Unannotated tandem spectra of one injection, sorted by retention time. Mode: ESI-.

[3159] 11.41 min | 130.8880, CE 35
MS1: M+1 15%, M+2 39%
130.8881:100 89.0131:4 87.0439:5 77.0894:1 65.0132:3

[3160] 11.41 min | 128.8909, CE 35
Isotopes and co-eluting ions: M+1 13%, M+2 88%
128.8910:100 96.9788:1 85.0283:23 74.9504:1 51.0425:1

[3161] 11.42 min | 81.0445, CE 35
81.0446:100 65.0133:18 64.0181:4

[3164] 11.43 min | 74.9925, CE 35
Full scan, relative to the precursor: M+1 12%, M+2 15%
74.9925:100

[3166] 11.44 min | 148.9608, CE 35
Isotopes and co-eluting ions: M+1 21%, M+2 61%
148.9609:100 106.0398:1 90.9699:2 75.9933:1 74.9926:57

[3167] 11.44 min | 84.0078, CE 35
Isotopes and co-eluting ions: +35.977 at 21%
74.0686:96 73.0117:98 68.0930:99 57.0331:100

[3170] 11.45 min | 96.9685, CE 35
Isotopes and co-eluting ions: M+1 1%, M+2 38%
78.9657:100

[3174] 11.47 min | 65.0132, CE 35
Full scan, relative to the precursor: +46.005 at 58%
65.0133:100 59.0281:1

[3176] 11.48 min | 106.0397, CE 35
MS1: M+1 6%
106.0398:100 103.9188:2 102.9220:1 65.0132:14 64.0180:10 62.9681:1 59.9953:5 55.0181:1 54.0135:1

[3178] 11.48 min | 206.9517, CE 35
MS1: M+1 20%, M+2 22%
206.9518:100 188.9412:1 148.9608:2 132.9832:7 119.0489:1 74.9925:1

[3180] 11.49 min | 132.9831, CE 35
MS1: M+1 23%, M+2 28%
132.9832:100 106.0398:1 93.0002:3 91.0289:1 74.9925:9 74.9896:1 65.0133:1

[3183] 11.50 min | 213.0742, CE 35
213.0779:100 157.0152:2 156.0116:1 149.1155:12 148.1123:2 147.0998:8 146.0966:1 142.0042:4 141.0005:4 137.0463:2 136.0428:2 93.0527:3 93.0334:1 92.0493:3 66.9648:1 65.9684:1 64.9690:20 63.9612:9

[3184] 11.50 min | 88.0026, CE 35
88.0027:100 79.1183:14 72.8952:9 72.4804:10 62.1731:10 61.3550:10 61.3333:11

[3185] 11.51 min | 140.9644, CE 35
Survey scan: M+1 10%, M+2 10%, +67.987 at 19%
74.9925:100 63.9611:5

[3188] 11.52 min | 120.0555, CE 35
120.0555:100 79.0103:3 65.9972:3 65.0133:4 61.9871:29 51.9032:3

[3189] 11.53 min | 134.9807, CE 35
134.9807:100 132.9833:4 76.9901:4 75.0077:1 74.9925:6

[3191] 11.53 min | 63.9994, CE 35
63.9913:100 63.9612:1

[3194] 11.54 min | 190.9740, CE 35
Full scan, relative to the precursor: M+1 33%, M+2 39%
190.9740:100 172.9635:1 164.9385:5 150.9583:2 132.9832:5 90.9701:2 74.9925:1

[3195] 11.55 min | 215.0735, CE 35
215.0736:100 192.9510:3 188.9538:2 174.9404:5 159.0109:2 149.1155:13 148.9609:19 147.0999:8 144.0080:4 143.9998:5 142.9963:4 138.0385:3 132.9834:3 93.0528:3 92.0493:2 74.9925:3 66.9648:22 65.9570:10

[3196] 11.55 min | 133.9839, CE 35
133.9840:100 107.0238:2 92.0129:1 80.0508:1 75.9933:5 74.9925:5 65.9972:1 65.0132:2

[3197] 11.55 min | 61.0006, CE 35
60.9918:100

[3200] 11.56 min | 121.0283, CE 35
121.0283:100 94.0288:17 93.1091:12 93.0334:28 75.9856:11 75.0742:12 65.9973:20 61.9871:23

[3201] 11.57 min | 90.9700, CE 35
90.9701:100 75.9525:1 74.9895:9 64.0180:1 64.0088:1 61.0931:1 59.9661:1 50.0024:2

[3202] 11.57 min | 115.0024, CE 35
115.0022:8 97.0281:2 74.9925:10 73.0394:3 71.0490:6 71.0126:100

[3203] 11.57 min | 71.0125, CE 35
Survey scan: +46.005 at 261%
71.0126:100 66.3101:4 65.2392:4 64.0804:4 54.3750:5 52.6138:4

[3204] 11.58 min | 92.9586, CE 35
92.9586:100 90.9700:15 74.9895:20 73.0103:58 65.9973:12 65.0385:11 65.0133:36 63.0035:7

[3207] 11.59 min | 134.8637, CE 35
134.8643:100 132.9832:1 76.9901:1 74.9925:1

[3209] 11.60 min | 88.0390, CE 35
88.0391:100 84.8828:3 78.9617:3 51.9251:3

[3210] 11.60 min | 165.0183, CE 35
165.0187:15 153.9712:3 149.0086:11 121.0283:100 90.9701:25 82.0398:7 79.9561:4 75.0075:16

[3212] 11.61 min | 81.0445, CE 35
81.0445:100 65.0133:20 64.0180:4

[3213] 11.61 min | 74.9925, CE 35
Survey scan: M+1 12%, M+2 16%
74.9925:100

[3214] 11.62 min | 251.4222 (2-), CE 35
276.9410:82 268.9298:29 251.4227:23 238.9317:67 238.4327:75 237.9320:46 237.9045:24 225.9416:71 225.4427:87 224.9427:73 216.9362:25 216.4376:41 215.9369:47 215.5701:65 215.5569:100 91.1534:23 74.9926:26 61.9872:28

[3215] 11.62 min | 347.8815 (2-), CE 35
360.4296:29 322.4034:31 321.9016:69 321.3910:28 312.8990:38 312.8834:41 308.9122:32 299.8954:52 299.3974:33 296.4234:49 286.9342:49 286.9061:84 282.9336:28 278.4133:37 274.4294:31 219.0440:100 86.6784:27 61.9870:31

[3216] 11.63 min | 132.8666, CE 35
132.8667:100 106.0398:1 93.0001:5 91.0288:1 74.9925:13 65.0133:1

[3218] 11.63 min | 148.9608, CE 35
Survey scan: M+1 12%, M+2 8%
148.9608:100 90.9321:1 75.9934:1 74.9925:57

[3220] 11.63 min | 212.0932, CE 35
156.0115:21 148.1121:61 146.0965:38 141.0005:47 136.0427:23 134.0271:3 93.0333:5 92.0493:29 91.9799:3 64.9690:100 63.9612:51

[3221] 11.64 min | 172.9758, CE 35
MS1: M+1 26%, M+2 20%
172.9760:91 154.9464:33 146.0349:3 133.9840:4 132.9832:100 132.0555:5 129.0546:10 111.0802:5 111.0439:4 90.9701:15 74.9925:56 65.0133:3 59.0126:2

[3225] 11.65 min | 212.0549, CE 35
156.0115:22 148.1122:60 146.0965:39 141.0005:40 136.0427:24 134.0270:4 93.0334:3 92.0493:27 64.9690:100 63.9612:52

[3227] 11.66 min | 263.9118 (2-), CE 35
281.9187:17 272.9171:17 259.9272:56 259.4283:26 251.4228:39 250.9219:86 250.9099:27 250.4117:18 238.4325:45 237.9324:94 228.9271:27 225.4428:55 224.9534:17 224.9422:100 219.0900:38 216.4372:20 215.9365:49 202.9475:28

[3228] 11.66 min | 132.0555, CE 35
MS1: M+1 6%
132.0556:82 107.0110:3 105.0445:33 100.8550:3 93.0001:7 91.0289:100 81.0445:19 74.9926:29 67.0289:67 65.0133:16 64.9214:3 64.0180:8 62.0134:3 54.9543:3

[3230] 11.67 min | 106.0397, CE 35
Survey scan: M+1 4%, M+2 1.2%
106.0398:100 103.9191:1 90.8896:1 87.9237:1 80.0192:1 71.0763:1 65.0133:16 64.0181:11 59.9953:2

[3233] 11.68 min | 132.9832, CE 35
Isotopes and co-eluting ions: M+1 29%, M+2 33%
132.9832:100 106.0397:1 93.0000:3 91.0289:1 74.9925:9 65.0132:1

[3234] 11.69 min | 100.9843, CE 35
74.9925:100 72.9714:7 60.9919:8 58.0285:19 56.9945:20

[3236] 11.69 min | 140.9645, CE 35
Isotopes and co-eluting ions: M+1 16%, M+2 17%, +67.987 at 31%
140.9646:3 75.9934:2 74.9925:100 63.9612:6

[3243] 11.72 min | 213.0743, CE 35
213.0778:100 157.0152:2 156.0114:2 149.1154:12 148.1122:1 147.0998:7 146.0964:1 142.0040:5 141.0004:4 137.0462:2 136.0426:3 94.0368:1 93.0527:3 92.0493:3 66.9648:1 65.9684:2 64.9690:20 63.9612:9

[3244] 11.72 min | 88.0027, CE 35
88.0027:100 72.8939:15 69.0218:17 66.0813:15 64.0611:16 59.8936:18 58.9943:16

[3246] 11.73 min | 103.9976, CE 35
99.6658:21 87.0135:19 85.1236:17 84.2711:21 61.6086:19 61.3450:18 60.0078:100 50.6968:16

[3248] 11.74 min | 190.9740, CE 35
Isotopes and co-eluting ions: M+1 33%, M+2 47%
190.9741:100 172.9637:1 164.9386:6 150.9583:2 134.9807:1 132.9832:4 90.9701:3 74.9926:1

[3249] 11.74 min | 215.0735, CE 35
215.0735:100 192.9508:3 188.9531:2 174.9402:6 159.0108:2 149.1155:12 148.9608:22 147.0997:8 144.0079:5 143.9997:5 142.9964:4 138.0384:3 132.9830:3 93.0526:4 92.0493:3 74.9925:4 66.9648:22 65.9570:11

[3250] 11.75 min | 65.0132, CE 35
65.0133:100 64.9690:1 64.0054:2 63.9613:1

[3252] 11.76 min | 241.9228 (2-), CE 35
278.9252:15 278.2499:14 250.9397:24 241.9227:88 231.3344:15 229.4343:70 228.9443:27 228.9333:100 216.4440:21 215.9432:55 175.9746:18 161.5948:14 158.5490:15 158.2014:14 80.3839:15 75.9935:16 74.9926:92 63.8437:15

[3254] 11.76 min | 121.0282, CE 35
121.0283:100 94.9917:13 93.0331:15 74.1077:5 65.9973:14 63.0535:4

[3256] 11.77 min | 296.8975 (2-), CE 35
332.9480:26 322.9182:23 314.9377:66 288.9578:89 283.9079:30 270.9311:20 270.9178:19 262.4139:44 261.9136:100 258.4291:35 257.9284:58 256.9464:29 256.8904:31 248.9650:47 248.9233:17 235.9333:40 230.9667:23 225.5285:19

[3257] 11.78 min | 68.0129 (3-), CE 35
202.5971:1 150.5157:1 127.5294:1 123.6545:1 111.9517:1 105.1400:1 102.6673:1 95.2928:1 91.8373:1 83.4376:1 82.8143:1 72.3887:1 70.8607:1 68.0129:100 65.9973:3 63.5294:1 55.2501:1 50.0024:38

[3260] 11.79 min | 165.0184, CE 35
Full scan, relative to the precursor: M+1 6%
165.0185:12 149.0085:3 121.0283:100 90.9701:7

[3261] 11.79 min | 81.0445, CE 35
81.0445:100 65.0132:18 64.0180:5

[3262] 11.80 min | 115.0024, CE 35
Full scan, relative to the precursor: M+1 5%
115.0023:7 78.9822:2 74.9925:15 73.0395:3 71.0489:7 71.0126:100 59.0126:2

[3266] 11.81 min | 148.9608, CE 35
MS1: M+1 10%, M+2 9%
148.9608:100 90.9323:2 75.9933:2 74.9925:61

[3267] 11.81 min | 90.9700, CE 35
90.9701:100 74.9895:9 63.9918:1 59.9659:1 50.0024:2

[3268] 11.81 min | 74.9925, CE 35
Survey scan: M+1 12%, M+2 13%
74.9925:100

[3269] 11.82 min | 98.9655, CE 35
72.9232:72 60.9917:100

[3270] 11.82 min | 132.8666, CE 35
132.8667:100 106.0398:2 93.0000:5 92.0241:1 91.0289:3 74.9925:15 65.0132:2

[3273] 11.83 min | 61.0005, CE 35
60.9918:100

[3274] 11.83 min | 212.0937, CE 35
156.0115:19 148.1121:55 146.0965:34 141.0005:37 136.0427:21 134.0271:3 93.0333:4 92.0493:27 64.9690:100 63.9612:45

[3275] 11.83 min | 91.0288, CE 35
91.0289:100 74.9895:67 74.0952:5 64.0182:7 59.9661:6 50.0023:16

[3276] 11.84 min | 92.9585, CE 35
92.9586:100 90.9702:28 74.9896:24 73.0103:64 66.0337:11 65.9973:36 65.0384:29 65.0133:70 64.0174:10

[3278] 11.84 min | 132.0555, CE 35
132.0556:80 118.8455:5 105.0445:36 102.9220:6 93.0000:12 91.0288:100 81.0445:24 74.9925:46 67.0289:68 65.0133:13 64.0393:6 58.0286:6

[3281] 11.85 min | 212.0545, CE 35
156.0115:18 148.1121:58 146.0965:37 141.0005:37 136.0427:21 134.0271:4 93.0334:4 92.0493:27 64.9690:100 63.9612:45

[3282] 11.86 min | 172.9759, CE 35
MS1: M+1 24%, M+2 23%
172.9760:81 154.9579:5 154.9464:31 133.9839:3 132.9832:100 132.0557:4 129.0546:17 111.0804:4 111.0439:7 90.9701:14 85.0645:3 74.9925:48 59.0126:4

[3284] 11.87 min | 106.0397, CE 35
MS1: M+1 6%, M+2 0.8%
106.0398:100 103.9191:1 102.9222:1 65.0133:14 64.0180:10 59.9953:3

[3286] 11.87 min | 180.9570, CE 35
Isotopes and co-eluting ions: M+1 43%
180.9575:3 158.9752:16 140.9645:46 80.9156:7 74.9925:100

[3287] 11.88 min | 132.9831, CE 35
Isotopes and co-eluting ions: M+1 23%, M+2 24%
132.9832:100 106.0397:1 93.0000:3 91.0289:1 74.9925:8 65.0133:1

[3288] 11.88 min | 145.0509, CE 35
145.0510:63 128.0342:46 127.0502:100 125.0346:20 118.0399:98 109.0395:58 101.0706:27 101.0595:44 84.0440:36 83.9345:8 83.0489:30 74.0235:10 58.0285:10 57.9973:7

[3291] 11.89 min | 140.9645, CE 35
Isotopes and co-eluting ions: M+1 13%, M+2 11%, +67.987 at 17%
74.9925:100 63.9612:4

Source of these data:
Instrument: Q Exactive
Setting: Puget Sound seawater, 8 m depth, summer
Time: 6 hours
Treatment: 13C7,15N-labelled homarine
Latitude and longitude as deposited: 48.15 N, 123.01 W
Method: HILIC negative mode DDA
Material: marine particulate matter on filter
Dose: 90 nM
Title: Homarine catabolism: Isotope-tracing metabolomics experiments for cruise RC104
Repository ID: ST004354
